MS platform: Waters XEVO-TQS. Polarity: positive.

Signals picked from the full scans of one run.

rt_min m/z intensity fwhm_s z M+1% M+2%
4.78 238.196 2.7e6 14 - - -
4.78 199.198 2.6e6 27 - - -
4.78 239.413 2.5e6 24 - - -
4.81 292.945 2.8e6 35 - - -
4.81 221.355 2.6e6 24 - - -
4.81 222.956 2.3e6 12 - - -
4.81 178.898 2.2e6 10 - - -
4.81 179.282 2.1e6 18 - - -
4.84 178.065 1.1e7 108 - - -
4.84 134.134 3.3e6 33 - - -
4.84 292.881 3.3e6 61 - - -
4.84 222.443 3.3e6 16 - - -
4.84 177.233 3.2e6 71 - - -
4.84 237.812 2.6e6 24 - - -
4.84 176.977 2.4e6 16 - - -
4.84 453.083 2.2e6 33 - - -
4.84 280.523 2.1e6 24 - - -
4.88 179.794 3.6e6 10 - - -
4.88 238.964 3.3e6 39 - - -
4.88 216.680 2.8e6 29 - - -
4.91 221.867 4.6e6 147 - - -
4.91 238.068 4.2e6 24 - - -
4.91 69.002 4.1e6 208 - - -
4.91 178.962 3.0e6 12 - - -
4.91 176.913 2.9e6 22 - - -
4.91 238.132 2.8e6 24 - - -
4.91 251.900 2.5e6 10 - - -
4.91 148.671 2.5e6 37 - - -
4.91 236.595 2.2e6 10 - - -
4.95 279.882 6.0e6 43 - - -
4.95 217.128 4.6e6 33 - - -
4.95 216.872 4.4e6 57 - - -
4.95 145.533 3.5e6 55 - - -
4.95 194.907 3.4e6 80 - - -
4.95 55.681 2.4e6 18 - - -
4.98 177.553 3.7e6 27 - - -
4.98 217.256 3.3e6 61 - - -
4.98 160.711 3.2e6 171 - - -
4.98 171.405 2.8e6 14 - - -
4.98 223.212 2.8e6 14 - - -
4.98 223.980 2.7e6 18 - - -
4.98 56.129 2.4e6 20 - - -
4.98 150.400 2.4e6 20 - - -
4.98 269.189 2.2e6 20 - - -
5.01 279.754 5.5e6 104 - - -
5.01 68.810 4.2e6 281 - - -
5.01 194.779 4.1e6 29 - - -
5.01 236.659 3.7e6 43 - - -
5.01 237.107 3.6e6 39 - - -
5.01 194.715 3.4e6 22 - - -
5.01 237.940 3.3e6 35 - - -
5.01 101.024 3.3e6 14 - - -
5.01 69.258 3.2e6 43 - - -
5.01 337.319 3.1e6 20 - - -
5.01 292.753 2.7e6 45 - - -
5.01 238.836 2.3e6 10 - - -
5.05 235.699 1.0e7 45 - - -
5.05 464.288 9.6e6 12 - - -
5.05 464.160 8.3e6 18 - - -
5.05 464.352 8.2e6 12 - - -
5.05 464.416 8.1e6 16 - - -
5.05 145.469 6.8e6 90 - - -
5.05 128.690 4.6e6 22 - - -
5.05 180.179 3.4e6 24 - - -
5.05 217.448 3.3e6 24 - - -
5.08 194.203 8.7e6 51 - - -
5.08 236.531 5.9e6 33 - - -
5.08 221.931 5.6e6 137 - - -
5.08 194.843 3.6e6 14 - - -
5.08 114.153 3.1e6 14 - - -
5.08 147.839 3.0e6 43 - - -
5.11 68.618 5.4e6 53 - - -
5.11 280.138 5.2e6 263 - - -
5.11 181.651 4.5e6 14 - - -
5.11 147.454 3.8e6 45 - - -
5.11 239.157 3.2e6 51 - - -
5.11 113.897 3.1e6 16 - - -
5.11 221.098 2.9e6 22 - - -
5.11 158.149 2.6e6 12 - - -
5.15 508.209 1.9e7 6 - - -
5.15 508.145 1.8e7 12 - - -
5.15 508.017 1.8e7 6 - - -
5.15 508.337 1.6e7 12 - - -
5.15 508.529 1.5e7 12 - - -
5.15 507.889 1.1e7 14 - - -
5.15 509.234 8.9e6 14 - - -
5.15 117.931 3.9e6 22 - - -
5.15 69.194 3.9e6 184 - - -
5.15 238.772 3.2e6 12 - - -
5.15 295.058 2.8e6 16 - - -
5.15 128.498 2.4e6 12 - - -
5.18 553.218 8.7e6 14 - - -
5.18 553.282 8.3e6 14 - - -
5.18 553.411 7.9e6 14 - - -
5.18 553.731 6.3e6 12 - - -
5.18 146.046 4.5e6 61 - - -
5.18 146.174 4.4e6 86 - - -
5.18 68.682 4.1e6 153 - - -
5.18 145.661 4.0e6 63 - - -
5.18 178.834 3.2e6 18 - - -
5.18 295.122 2.9e6 14 - - -
5.22 552.386 1.9e7 12 - - -
5.22 552.002 1.9e7 12 - - -
5.22 552.322 1.8e7 6 - - -
5.22 552.130 1.8e7 6 - - -
5.22 552.066 1.8e7 6 - - -
5.22 552.258 1.8e7 12 - - -
5.22 552.450 1.7e7 14 - - -
5.22 552.194 1.5e7 14 - - -
5.22 552.514 1.5e7 8 - - -
5.22 552.578 1.3e7 8 - - -
5.22 236.339 1.3e7 31 - - -
5.22 553.026 1.0e7 12 - - -
5.22 236.275 1.0e7 33 - - -
5.22 553.347 9.9e6 14 - - -
5.22 552.706 9.3e6 12 - - -
5.22 552.962 9.3e6 12 - - -
5.22 553.090 9.3e6 14 - - -
5.22 553.475 9.2e6 14 - - -
5.22 177.809 9.1e6 108 - - -
5.22 552.834 8.4e6 14 - - -
5.22 552.898 8.2e6 14 - - -
5.22 553.154 7.4e6 12 - - -
5.22 553.539 7.0e6 14 - - -
5.22 146.366 6.6e6 88 - - -
5.22 68.746 5.9e6 96 - - -
5.22 217.064 4.1e6 63 - - -
5.22 236.979 4.0e6 37 - - -
5.22 149.632 3.9e6 29 - - -
5.22 170.893 3.7e6 14 - - -
5.22 236.723 3.5e6 12 - - -
5.22 117.739 3.2e6 29 - - -
5.22 134.198 3.2e6 57 - - -
5.22 146.302 3.0e6 45 - - -
5.22 148.927 2.9e6 45 - - -
5.25 596.946 1.7e7 12 - - -
5.25 235.891 1.6e7 45 - - -
5.25 597.331 1.6e7 12 - - -
5.25 235.955 1.4e7 73 - - -
5.25 236.083 1.3e7 84 - - -
5.25 235.763 1.3e7 88 - - -
5.25 177.937 1.3e7 104 - - -
5.25 235.827 1.3e7 90 - - -
5.25 236.147 1.3e7 80 - - -
5.25 236.211 1.3e7 41 - - -
5.25 236.019 1.3e7 53 - - -
5.25 235.635 1.1e7 82 - - -
5.25 177.745 8.7e6 108 - - -
5.25 236.403 8.0e6 39 - - -
5.25 236.467 7.9e6 37 - - -
5.25 194.971 4.7e6 37 - - -
5.25 178.578 3.5e6 41 - - -
5.25 195.292 3.4e6 18 - - -
5.25 224.172 2.9e6 33 - - -
5.28 177.617 7.8e6 108 - - -
5.28 128.819 4.5e6 98 - - -
5.28 295.442 3.7e6 16 - - -
5.28 295.186 3.4e6 10 - - -
5.28 129.267 3.4e6 139 - - -
5.28 295.314 2.9e6 10 - - -
5.32 178.257 1.2e7 116 - - -
5.32 178.386 9.2e6 96 - - -
5.32 193.819 5.9e6 45 - - -
5.32 55.745 4.9e6 14 - - -
5.32 179.986 4.8e6 43 - - -
5.32 117.867 4.3e6 18 - - -
5.32 180.243 3.9e6 41 - - -
5.32 237.364 3.3e6 14 - - -
5.35 178.321 9.1e6 112 - - -
5.35 178.450 7.0e6 61 - - -
5.35 280.395 5.0e6 31 - - -
5.39 253.436 4.6e6 22 - - -
5.39 253.372 4.6e6 8 - - -
5.39 253.308 4.2e6 12 - - -
5.39 149.568 3.1e6 18 - - -
5.42 145.918 5.2e6 75 - - -
5.42 129.011 4.9e6 98 - - -
5.42 69.130 4.5e6 126 - - -
5.42 145.853 4.4e6 86 - - -
5.45 157.765 8.8e6 12 - - -
5.45 158.085 8.7e6 16 - - -
5.45 157.829 8.7e6 18 - - -
5.45 158.213 8.7e6 14 - - -
5.45 292.817 8.5e6 27 - - -
5.45 158.021 8.4e6 14 - - -
5.45 158.149 8.2e6 12 - - -
5.45 158.277 7.2e6 16 - - -
5.45 158.341 6.4e6 16 - - -
5.45 157.957 5.0e6 18 - - -
5.45 239.028 4.2e6 35 - - -
5.45 113.961 2.9e6 22 - - -
5.49 146.878 2.9e7 96 - - -
5.49 149.248 1.8e7 10 - - -
5.49 148.863 1.7e7 10 - - -
5.49 149.120 1.7e7 12 - - -
5.49 148.927 1.6e7 8 - - -
5.49 149.184 1.5e7 12 - - -
5.49 149.055 1.4e7 12 - - -
5.49 148.671 1.4e7 20 - - -
5.49 148.991 1.4e7 10 - - -
